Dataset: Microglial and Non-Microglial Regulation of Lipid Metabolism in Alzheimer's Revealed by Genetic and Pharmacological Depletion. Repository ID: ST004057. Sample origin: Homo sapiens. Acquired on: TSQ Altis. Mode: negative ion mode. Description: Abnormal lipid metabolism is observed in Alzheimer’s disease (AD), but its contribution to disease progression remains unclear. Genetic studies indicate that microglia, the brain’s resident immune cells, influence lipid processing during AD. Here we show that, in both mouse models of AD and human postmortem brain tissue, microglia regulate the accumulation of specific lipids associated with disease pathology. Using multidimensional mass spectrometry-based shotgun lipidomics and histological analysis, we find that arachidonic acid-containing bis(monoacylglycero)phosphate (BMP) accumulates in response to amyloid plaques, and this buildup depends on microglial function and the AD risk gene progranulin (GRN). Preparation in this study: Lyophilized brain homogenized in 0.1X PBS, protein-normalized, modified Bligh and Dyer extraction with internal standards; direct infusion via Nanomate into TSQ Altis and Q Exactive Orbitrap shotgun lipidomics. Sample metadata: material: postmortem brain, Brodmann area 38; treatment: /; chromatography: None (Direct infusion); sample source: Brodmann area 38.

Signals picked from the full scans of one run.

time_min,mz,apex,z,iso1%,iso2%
0.47,984.9,5.0e4,-,-,-
0.47,944.5,4.7e4,-,-,-
0.48,714.3,1.2e5,-,-,-
0.48,713.2,8.9e4,-,-,-
0.48,671.8,8.7e4,-,-,-
0.48,705.6,8.4e4,-,-,-
0.48,911.8,7.9e4,-,-,-
0.48,612.5,7.7e4,-,-,-
0.48,869.7,5.7e4,-,-,-
0.48,895.7,5.4e4,-,-,-
0.48,900.4,5.4e4,-,-,-
0.48,897.5,5.3e4,-,-,-
0.48,964.0,4.1e4,-,-,-
0.48,999.0,3.8e4,-,-,-
0.49,782.5,1.3e5,-,-,-
0.49,731.8,8.8e4,-,-,-
0.49,617.9,6.8e4,-,-,-
0.49,696.1,6.5e4,-,-,-
0.49,654.6,6.4e4,-,-,-
0.49,860.3,6.0e4,-,-,-
0.49,973.6,5.8e4,-,-,-
0.49,990.8,4.2e4,-,-,-
0.51,740.8,1.3e5,-,-,-
0.51,698.5,9.5e4,-,-,-
0.51,758.6,8.8e4,-,-,-
0.51,614.4,8.7e4,-,-,-
0.51,721.0,8.0e4,-,-,-
0.51,632.5,8.0e4,-,-,-
0.51,675.1,7.2e4,-,-,-
0.51,799.9,5.7e4,-,-,-
0.51,853.2,4.8e4,-,-,-
0.51,921.1,4.5e4,-,-,-
0.51,997.1,3.9e4,-,-,-
0.51,949.8,3.6e4,1,95,-
0.52,602.5,2.1e5,1,45,-
0.52,716.2,1.5e5,-,-,-
0.52,656.5,8.3e4,-,-,-
0.52,677.3,6.5e4,-,-,-
0.52,911.5,4.9e4,-,-,-
0.52,989.2,4.9e4,-,-,-
0.52,961.5,4.6e4,-,-,-
0.52,923.9,4.0e4,-,-,-
0.53,830.5,9.8e4,-,-,-
0.53,620.2,9.5e4,-,-,-
0.53,663.1,9.4e4,-,-,-
0.53,645.2,8.9e4,-,-,-
0.53,618.9,8.7e4,-,-,-
0.53,754.9,8.5e4,-,-,-
0.53,771.7,7.8e4,-,-,-
0.53,828.6,6.8e4,-,-,-
0.53,914.3,5.1e4,-,-,-
0.55,613.0,9.5e4,-,-,-
0.55,784.9,8.6e4,-,-,-
0.55,615.3,8.5e4,-,-,-
0.55,604.3,7.1e4,-,-,-
0.55,621.5,6.9e4,-,-,-
0.55,898.5,6.8e4,1,70,-
0.55,928.5,6.3e4,-,-,-
0.55,881.4,5.3e4,-,-,-
0.55,958.4,5.2e4,-,-,-
0.55,993.7,4.6e4,-,-,-
0.55,977.2,4.2e4,-,-,-
0.55,996.3,4.0e4,-,-,-
0.55,916.0,3.3e4,-,-,-
0.56,792.6,7.8e5,-,-,-
0.56,759.9,7.7e4,-,-,-
0.56,639.0,7.0e4,-,-,-
0.56,608.5,6.9e4,-,-,-
0.56,647.5,5.4e4,-,-,-
0.56,943.9,4.7e4,-,-,-
0.56,963.1,3.9e4,-,-,-
0.56,935.4,3.8e4,-,-,-
0.56,991.2,3.7e4,-,-,-
0.57,712.3,1.1e5,-,-,-
0.57,758.0,7.2e4,-,-,-
0.57,652.5,7.1e4,-,-,-
0.57,930.2,7.0e4,-,-,-
0.57,976.7,6.7e4,1,72,-
0.57,623.4,6.7e4,-,-,-
0.57,856.1,6.3e4,-,-,-
0.57,677.8,6.0e4,-,-,-
0.59,804.6,1.8e5,-,-,-
0.59,701.5,1.3e5,-,-,-
0.59,874.7,8.9e4,-,-,-
0.59,652.1,7.7e4,-,-,-
0.59,642.8,6.4e4,-,-,-
0.59,930.6,5.9e4,1,93,-
0.59,653.8,5.4e4,-,-,-
0.59,944.7,4.8e4,-,-,-
0.59,960.5,4.5e4,-,-,-
0.60,754.5,1.6e5,1,49,-
0.60,734.7,8.7e4,-,-,-
0.60,670.5,8.3e4,-,-,-
0.60,692.9,8.2e4,-,-,-
0.60,613.6,7.8e4,-,-,-
0.60,608.0,7.3e4,-,-,-
0.60,617.0,7.2e4,-,-,-
0.60,852.0,7.1e4,-,-,-
0.60,872.9,5.6e4,-,-,-
0.60,983.5,5.5e4,-,-,-
